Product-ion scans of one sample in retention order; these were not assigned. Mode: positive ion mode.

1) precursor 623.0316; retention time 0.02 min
STRONG [above 30% of base peak]:
623.033,540.006,477.988
MEDIUM [5-30%]:
558.016,475.992,455.987,415.973,413.976,393.970,331.953

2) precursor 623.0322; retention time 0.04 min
STRONG [above 30% of base peak]:
623.031,558.018,540.006,477.988
MEDIUM [5-30%]:
541.008,475.994,455.985,415.972,413.975,393.969

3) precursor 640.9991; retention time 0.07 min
STRONG [above 30% of base peak]:
602.017
MEDIUM [5-30%]:
603.035,601.943,582.010

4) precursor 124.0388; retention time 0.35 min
STRONG [above 30% of base peak]:
124.039
MEDIUM [5-30%]:
106.030
WEAK [below 5%]:
113.031,96.047

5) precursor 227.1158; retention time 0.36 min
STRONG [above 30% of base peak]:
209.124,156.076,142.087,114.066,110.072
MEDIUM [5-30%]:
183.116,149.108,137.046,135.091,95.057

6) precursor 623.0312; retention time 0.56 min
STRONG [above 30% of base peak]:
623.031,558.018,540.006,477.986
MEDIUM [5-30%]:
475.993,455.985,415.973,413.975,393.971,331.954

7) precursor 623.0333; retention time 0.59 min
STRONG [above 30% of base peak]:
623.033,558.016,540.006,477.990
MEDIUM [5-30%]:
475.997,455.985,415.973,413.978,393.968,331.950

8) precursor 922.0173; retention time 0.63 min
STRONG [above 30% of base peak]:
922.019
MEDIUM [5-30%]:
398.840
WEAK [below 5%]:
790.982,789.976,789.930,782.266,599.909,347.999,222.030,211.078

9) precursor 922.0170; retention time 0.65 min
STRONG [above 30% of base peak]:
922.008
WEAK [below 5%]:
625.909,470.172,330.053,289.033,280.086,206.052,175.112,168.014

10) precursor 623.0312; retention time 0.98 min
STRONG [above 30% of base peak]:
623.031,558.017,540.008,477.987
MEDIUM [5-30%]:
475.993,455.987,415.969,413.976,393.970,331.953

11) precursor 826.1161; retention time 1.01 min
STRONG [above 30% of base peak]:
622.030,188.070
MEDIUM [5-30%]:
623.028,205.097,189.069,146.055
WEAK [below 5%]:
621.875,540.000,170.049,144.082

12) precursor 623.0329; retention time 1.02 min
STRONG [above 30% of base peak]:
623.032,558.017,540.006,477.992
MEDIUM [5-30%]:
475.993,455.989,415.972,413.976,393.969,331.951

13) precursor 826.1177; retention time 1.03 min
STRONG [above 30% of base peak]:
622.033,188.072
MEDIUM [5-30%]:
623.030,205.096
WEAK [below 5%]:
621.863,621.804,540.007,308.009,189.071,146.059

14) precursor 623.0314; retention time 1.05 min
STRONG [above 30% of base peak]:
623.033,540.007,477.989
MEDIUM [5-30%]:
558.017,475.992,455.989,415.974,413.979,393.971,331.954

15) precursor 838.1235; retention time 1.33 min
STRONG [above 30% of base peak]:
622.034
MEDIUM [5-30%]:
623.029,218.099,217.095,217.056,144.081
WEAK [below 5%]:
621.892,621.833,426.010,145.084

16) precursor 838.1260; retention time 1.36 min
STRONG [above 30% of base peak]:
622.029,217.097
MEDIUM [5-30%]:
624.041,623.007,540.012,218.098,144.080
WEAK [below 5%]:
623.983,490.922,173.114

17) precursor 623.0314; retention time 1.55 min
STRONG [above 30% of base peak]:
623.032,558.017,540.006,477.989
MEDIUM [5-30%]:
475.993,455.988,415.972,413.975,393.971,331.954

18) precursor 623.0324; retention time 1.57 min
STRONG [above 30% of base peak]:
623.032,558.018,540.007,477.991
MEDIUM [5-30%]:
541.011,475.993,455.985,415.972,393.972,331.952

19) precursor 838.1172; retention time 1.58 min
STRONG [above 30% of base peak]:
622.031,217.095,144.083
MEDIUM [5-30%]:
623.030
WEAK [below 5%]:
624.031,621.799,540.011,219.102,218.094,144.056

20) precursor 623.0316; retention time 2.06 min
STRONG [above 30% of base peak]:
623.032,558.018,540.005,477.987
MEDIUM [5-30%]:
475.992,455.986,415.971,413.976,393.969,331.953

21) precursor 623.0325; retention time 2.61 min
STRONG [above 30% of base peak]:
623.031,540.006,477.989
MEDIUM [5-30%]:
558.018,475.993,455.991,415.976,413.974,393.970,331.951

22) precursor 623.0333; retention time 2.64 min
STRONG [above 30% of base peak]:
623.033,558.018,540.006,477.988
MEDIUM [5-30%]:
475.995,455.987,415.971,413.978,393.970,331.953

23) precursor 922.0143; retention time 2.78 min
STRONG [above 30% of base peak]:
922.016
MEDIUM [5-30%]:
301.071
WEAK [below 5%]:
790.010,677.979,634.117,618.575,491.583,105.033

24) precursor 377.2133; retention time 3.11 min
STRONG [above 30% of base peak]:
377.212
MEDIUM [5-30%]:
278.164,278.138,242.135,219.147,216.142,190.062,175.086,152.062,105.034

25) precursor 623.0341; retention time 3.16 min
STRONG [above 30% of base peak]:
623.034,558.018,540.004,477.988
MEDIUM [5-30%]:
475.993,455.986,415.970,413.977,393.972,331.954

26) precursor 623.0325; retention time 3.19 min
STRONG [above 30% of base peak]:
623.033,558.017,540.006,477.987
MEDIUM [5-30%]:
541.009,475.996,455.986,415.969,413.974,393.966

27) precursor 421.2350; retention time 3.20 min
STRONG [above 30% of base peak]:
421.235
MEDIUM [5-30%]:
321.142
WEAK [below 5%]:
390.183,331.217,273.124,221.058,184.074,182.053,151.050,146.983

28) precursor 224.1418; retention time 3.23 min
STRONG [above 30% of base peak]:
224.142
MEDIUM [5-30%]:
194.130,191.154,179.029,166.084,165.073,131.981,131.028
WEAK [below 5%]:
199.096,138.090

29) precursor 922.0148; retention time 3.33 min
STRONG [above 30% of base peak]:
922.011
WEAK [below 5%]:
898.364,892.264,790.018,789.970,743.152,660.406,615.084,565.959,305.155

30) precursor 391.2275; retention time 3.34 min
STRONG [above 30% of base peak]:
391.226
MEDIUM [5-30%]:
361.139,358.131,287.103,286.090,269.067,268.084,241.098,226.079,149.022

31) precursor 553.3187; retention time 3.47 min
STRONG [above 30% of base peak]:
553.315
MEDIUM [5-30%]:
551.281,375.225,363.045,239.178,215.146
WEAK [below 5%]:
382.130,185.081,176.091,151.126

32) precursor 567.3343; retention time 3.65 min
STRONG [above 30% of base peak]:
567.329
MEDIUM [5-30%]:
336.149
WEAK [below 5%]:
565.306,511.182,465.007,381.015,361.195,191.088,140.107,129.107

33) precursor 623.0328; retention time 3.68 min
STRONG [above 30% of base peak]:
623.031,558.018,540.007,477.990
MEDIUM [5-30%]:
541.010,475.995,455.985,415.973,393.971,331.950

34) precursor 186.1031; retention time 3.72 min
STRONG [above 30% of base peak]:
186.101,171.079
MEDIUM [5-30%]:
184.081,170.075,159.089,144.073,143.064,130.068,130.041
WEAK [below 5%]:
155.052

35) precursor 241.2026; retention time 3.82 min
STRONG [above 30% of base peak]:
219.862,211.140,210.097,209.067,180.075,171.095,140.140,123.115
MEDIUM [5-30%]:
197.093

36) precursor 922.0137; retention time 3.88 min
STRONG [above 30% of base peak]:
922.014
WEAK [below 5%]:
789.987,678.008,644.018,618.211,439.107,305.139,292.064

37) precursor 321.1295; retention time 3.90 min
STRONG [above 30% of base peak]:
321.129
MEDIUM [5-30%]:
273.228,260.145,221.036,190.064,171.095,158.073,145.057,123.097,106.068

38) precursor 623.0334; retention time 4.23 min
STRONG [above 30% of base peak]:
623.032,558.015,540.005,477.990
MEDIUM [5-30%]:
475.995,455.988,415.973,413.973,393.969,331.952

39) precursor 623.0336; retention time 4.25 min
STRONG [above 30% of base peak]:
623.033,558.018,540.006,477.988
MEDIUM [5-30%]:
541.010,475.992,455.986,413.976,393.972,331.951

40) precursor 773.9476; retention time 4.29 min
STRONG [above 30% of base peak]:
480.276,462.265
MEDIUM [5-30%]:
516.296,499.289,498.286,481.280,464.268,463.270,337.251
WEAK [below 5%]:
338.252

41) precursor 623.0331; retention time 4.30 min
STRONG [above 30% of base peak]:
623.032,558.017,540.005,477.988
MEDIUM [5-30%]:
541.010,475.992,455.989,415.971,413.977,393.970

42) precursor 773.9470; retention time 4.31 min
STRONG [above 30% of base peak]:
480.276,463.270,462.266
MEDIUM [5-30%]:
516.298,499.291,498.287,481.281,464.267,338.255,337.251

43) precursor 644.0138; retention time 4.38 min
STRONG [above 30% of base peak]:
572.250,554.246
MEDIUM [5-30%]:
644.019,575.262,573.259,556.249,555.253,554.152,536.238,536.198

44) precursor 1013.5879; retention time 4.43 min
STRONG [above 30% of base peak]:
520.270,498.290,480.277,462.265
MEDIUM [5-30%]:
516.296,499.290,481.284,463.276,337.250,126.020

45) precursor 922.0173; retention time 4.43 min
STRONG [above 30% of base peak]:
922.004
MEDIUM [5-30%]:
542.246,498.306
WEAK [below 5%]:
789.957,543.220,520.266,498.240,481.216,480.281,321.225

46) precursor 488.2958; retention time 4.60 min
STRONG [above 30% of base peak]:
488.289
MEDIUM [5-30%]:
486.287,471.294,471.251,470.279,470.211,413.259,297.224,201.163,191.145

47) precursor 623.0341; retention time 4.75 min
STRONG [above 30% of base peak]:
623.032,558.019,540.006,477.991
MEDIUM [5-30%]:
475.993,455.987,415.971,413.978,393.970,331.950

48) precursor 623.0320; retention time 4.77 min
STRONG [above 30% of base peak]:
623.034,540.006,477.987
MEDIUM [5-30%]:
558.020,541.010,475.994,455.988,415.975,413.979,393.971

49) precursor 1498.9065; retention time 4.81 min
STRONG [above 30% of base peak]:
999.599,500.301,464.283
MEDIUM [5-30%]:
1001.610,1000.609,501.310,483.300,482.297,466.279,465.290

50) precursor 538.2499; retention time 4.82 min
STRONG [above 30% of base peak]:
538.250
MEDIUM [5-30%]:
521.241,520.246,502.232
WEAK [below 5%]:
522.237,520.149,504.201,503.237,184.072,148.003

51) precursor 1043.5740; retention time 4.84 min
STRONG [above 30% of base peak]:
545.270,544.267
MEDIUM [5-30%]:
1043.564,560.256,546.275,523.297,522.287,504.279,500.308,464.281

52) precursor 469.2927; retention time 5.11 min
STRONG [above 30% of base peak]:
415.301,414.300
MEDIUM [5-30%]:
454.288,397.274,340.267,339.265,321.256,252.163,225.159,215.180

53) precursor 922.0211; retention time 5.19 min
STRONG [above 30% of base peak]:
922.016
MEDIUM [5-30%]:
884.352,666.370,472.311,472.252,303.123
WEAK [below 5%]:
493.494,415.303

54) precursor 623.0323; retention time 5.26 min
STRONG [above 30% of base peak]:
623.033,558.014,540.004,477.989
MEDIUM [5-30%]:
475.993,455.986,415.969,413.974,393.970,331.952

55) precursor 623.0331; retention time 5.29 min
STRONG [above 30% of base peak]:
623.032,558.015,540.006,477.989
MEDIUM [5-30%]:
475.993,455.984,415.970,413.979,393.971,331.952

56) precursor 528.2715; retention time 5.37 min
STRONG [above 30% of base peak]:
528.272
MEDIUM [5-30%]:
526.256
WEAK [below 5%]:
437.199,437.173,381.901,363.287,250.128

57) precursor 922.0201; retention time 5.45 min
STRONG [above 30% of base peak]:
922.017
MEDIUM [5-30%]:
609.733,530.246,438.190,437.191,323.228,317.227,282.278,249.189,134.999

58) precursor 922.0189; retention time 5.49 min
STRONG [above 30% of base peak]:
922.010
MEDIUM [5-30%]:
688.879
WEAK [below 5%]:
617.316,594.207,536.266,438.203,437.186,185.169

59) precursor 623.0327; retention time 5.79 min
STRONG [above 30% of base peak]:
623.032,558.015,540.008,477.987
MEDIUM [5-30%]:
475.995,455.986,415.971,413.964,393.970,331.954

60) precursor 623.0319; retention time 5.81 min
STRONG [above 30% of base peak]:
623.031,558.016,540.007,477.989
MEDIUM [5-30%]:
475.993,455.988,415.973,413.977,393.971,331.953

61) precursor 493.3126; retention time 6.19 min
STRONG [above 30% of base peak]:
493.309
MEDIUM [5-30%]:
184.074
WEAK [below 5%]:
435.137,313.267,287.147,243.119,171.071,155.046,135.000,127.037

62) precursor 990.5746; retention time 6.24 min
STRONG [above 30% of base peak]:
934.535,791.443,790.451
MEDIUM [5-30%]:
935.545,792.454,750.413,639.352,537.307,511.280,466.265

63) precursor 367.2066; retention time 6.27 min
STRONG [above 30% of base peak]:
367.209
MEDIUM [5-30%]:
365.238,365.210,365.178,324.324,309.277,275.154,249.008,197.110,140.070

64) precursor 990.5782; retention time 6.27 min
STRONG [above 30% of base peak]:
934.538,791.449,790.447,750.417,466.263
MEDIUM [5-30%]:
935.540,849.483,792.452,751.419,383.233

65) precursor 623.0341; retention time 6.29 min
STRONG [above 30% of base peak]:
623.033,558.016,540.007,477.990
MEDIUM [5-30%]:
475.991,455.984,415.972,413.979,393.969,331.955

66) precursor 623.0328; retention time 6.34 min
STRONG [above 30% of base peak]:
623.030,540.007,477.989
MEDIUM [5-30%]:
558.017,475.993,455.988,415.971,413.971,393.970,331.955

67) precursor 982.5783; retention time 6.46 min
STRONG [above 30% of base peak]:
934.537,775.455,774.452
MEDIUM [5-30%]:
935.538,849.483,776.457,751.419,750.416,537.303,466.265

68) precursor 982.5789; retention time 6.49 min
STRONG [above 30% of base peak]:
934.539,775.456,774.451
MEDIUM [5-30%]:
935.545,849.490,776.460,750.418,537.304,495.294,466.265

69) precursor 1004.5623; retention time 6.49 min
STRONG [above 30% of base peak]:
1004.565,796.437
MEDIUM [5-30%]:
1001.538,948.553,935.535,934.542,797.433,790.437,750.417,466.265

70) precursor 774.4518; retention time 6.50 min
STRONG [above 30% of base peak]:
367.231,283.189,282.181,197.129
MEDIUM [5-30%]:
774.448,495.291,391.204,198.132,171.115,169.130

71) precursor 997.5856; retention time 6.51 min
STRONG [above 30% of base peak]:
948.556,791.451,790.446,764.434,551.317
MEDIUM [5-30%]:
949.557,863.501,765.436,552.319,466.265

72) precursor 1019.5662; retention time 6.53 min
STRONG [above 30% of base peak]:
1019.569,812.434
MEDIUM [5-30%]:
1016.556,1016.524,949.567,948.548,813.432,764.431,551.318,466.261

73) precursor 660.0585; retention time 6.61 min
STRONG [above 30% of base peak]:
466.262,381.244,381.211,339.199,310.176,282.177,254.150,225.119,197.131
MEDIUM [5-30%]:
285.153

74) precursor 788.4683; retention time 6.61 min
STRONG [above 30% of base peak]:
282.183,184.072
MEDIUM [5-30%]:
788.460,509.295,408.228,381.249,283.180,282.134,197.126,169.132

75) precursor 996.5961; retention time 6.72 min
STRONG [above 30% of base peak]:
775.473,774.454,764.438,466.263
MEDIUM [5-30%]:
962.563,810.421,796.425,775.438,551.318,495.289

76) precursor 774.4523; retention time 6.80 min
STRONG [above 30% of base peak]:
367.233,282.179,197.127
MEDIUM [5-30%]:
774.452,623.349,495.290,391.195,368.237,283.179,169.132

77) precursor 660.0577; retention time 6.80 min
STRONG [above 30% of base peak]:
466.263,381.210,367.232,310.176,282.179,254.148,225.121,197.129
MEDIUM [5-30%]:
339.202,299.173

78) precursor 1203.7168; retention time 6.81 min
STRONG [above 30% of base peak]:
948.549,863.492,764.433,552.318,551.316,466.266
MEDIUM [5-30%]:
949.561,864.500,765.413,381.210

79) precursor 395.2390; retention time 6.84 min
STRONG [above 30% of base peak]:
395.242
MEDIUM [5-30%]:
393.253,365.231,291.198,263.988,205.006,184.075,157.108,129.108
WEAK [below 5%]:
393.353

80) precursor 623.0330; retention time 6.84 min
STRONG [above 30% of base peak]:
623.033,620.441,558.014,540.005,477.989
MEDIUM [5-30%]:
619.434,475.994,455.987,415.972,393.968

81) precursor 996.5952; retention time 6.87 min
STRONG [above 30% of base peak]:
789.471,788.467
MEDIUM [5-30%]:
949.554,948.554,863.502,790.473,765.435,764.432,551.317,466.265

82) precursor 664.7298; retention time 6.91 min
STRONG [above 30% of base peak]:
466.265,381.216,310.177,282.181,254.148,225.122,197.127
MEDIUM [5-30%]:
483.293,339.200,283.184

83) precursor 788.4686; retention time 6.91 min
STRONG [above 30% of base peak]:
381.250,282.181,197.127,184.073
MEDIUM [5-30%]:
788.465,509.311,382.250,283.182,257.127,169.134

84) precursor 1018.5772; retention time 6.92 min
STRONG [above 30% of base peak]:
1018.581
MEDIUM [5-30%]:
1015.570,948.536,811.455,810.450,551.325
WEAK [below 5%]:
1015.524,1015.065,764.435,552.327

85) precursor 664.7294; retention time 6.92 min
STRONG [above 30% of base peak]:
466.263,381.219,310.174,282.181,225.121,197.127
MEDIUM [5-30%]:
398.243,339.200,307.223,254.152

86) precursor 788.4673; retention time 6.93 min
STRONG [above 30% of base peak]:
282.181,184.073
MEDIUM [5-30%]:
788.464,509.309,381.254,283.176,197.129,185.078
WEAK [below 5%]:
263.140,169.133

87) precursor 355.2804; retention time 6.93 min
STRONG [above 30% of base peak]:
355.280
MEDIUM [5-30%]:
303.187,264.266,207.174,185.079,184.073,149.012,125.005,121.099
WEAK [below 5%]:
251.166

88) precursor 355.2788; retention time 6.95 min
STRONG [above 30% of base peak]:
355.282,184.077
MEDIUM [5-30%]:
264.272,264.252,184.031,177.157,147.115,147.093,109.103,95.086

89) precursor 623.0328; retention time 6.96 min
STRONG [above 30% of base peak]:
623.033,558.020,540.006,477.990
MEDIUM [5-30%]:
541.005,475.993,455.980,415.973,413.979,393.970

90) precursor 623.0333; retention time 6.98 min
STRONG [above 30% of base peak]:
623.029,558.017,540.007,477.989,475.996,393.968
MEDIUM [5-30%]:
455.989,415.971,413.976,351.955

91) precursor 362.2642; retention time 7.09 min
STRONG [above 30% of base peak]:
362.264
MEDIUM [5-30%]:
360.355,194.080
WEAK [below 5%]:
345.350,223.158,191.187,189.132,122.042,99.082,95.013

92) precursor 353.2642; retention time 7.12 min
STRONG [above 30% of base peak]:
264.268,184.073
MEDIUM [5-30%]:
265.274,185.002,184.213,149.016,124.999,96.070,95.082
WEAK [below 5%]:
242.121

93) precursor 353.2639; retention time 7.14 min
STRONG [above 30% of base peak]:
264.266,184.074
MEDIUM [5-30%]:
265.271,189.142,125.001,107.084,97.044
WEAK [below 5%]:
353.267,247.151,100.995

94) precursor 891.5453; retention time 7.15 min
STRONG [above 30% of base peak]:
891.546
WEAK [below 5%]:
554.206,435.269,407.270,373.210,327.232,279.173,235.972,148.086,135.003

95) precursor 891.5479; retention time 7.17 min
STRONG [above 30% of base peak]:
891.548
WEAK [below 5%]:
553.193,483.182,373.211,270.977,264.261,226.950,184.070,135.002,113.126

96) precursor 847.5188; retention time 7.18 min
STRONG [above 30% of base peak]:
847.516
WEAK [below 5%]:
781.458,662.504,542.481,373.201,368.259,362.280,184.072,118.079,106.074

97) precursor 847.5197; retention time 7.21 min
STRONG [above 30% of base peak]:
847.521
MEDIUM [5-30%]:
661.515,349.208
WEAK [below 5%]:
785.482,662.509,377.278,368.266,275.272,184.074,113.136

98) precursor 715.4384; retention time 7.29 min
STRONG [above 30% of base peak]:
715.441
MEDIUM [5-30%]:
575.512
WEAK [below 5%]:
576.502,379.276,371.293,362.274,361.267,325.218,239.230,184.072

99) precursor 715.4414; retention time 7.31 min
STRONG [above 30% of base peak]:
715.435
MEDIUM [5-30%]:
576.507,575.506,575.455,361.275,184.074
WEAK [below 5%]:
395.253,377.257,325.211,306.279

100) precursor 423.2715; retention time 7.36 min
STRONG [above 30% of base peak]:
423.275
MEDIUM [5-30%]:
421.296,421.261,421.225,390.376,321.138,311.149,255.089,221.055,146.983

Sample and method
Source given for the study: animalia
MS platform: maXis
Preparation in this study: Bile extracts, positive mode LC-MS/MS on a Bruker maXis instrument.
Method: positive mode LC-MS/MS, maXis
Material: bile
Title: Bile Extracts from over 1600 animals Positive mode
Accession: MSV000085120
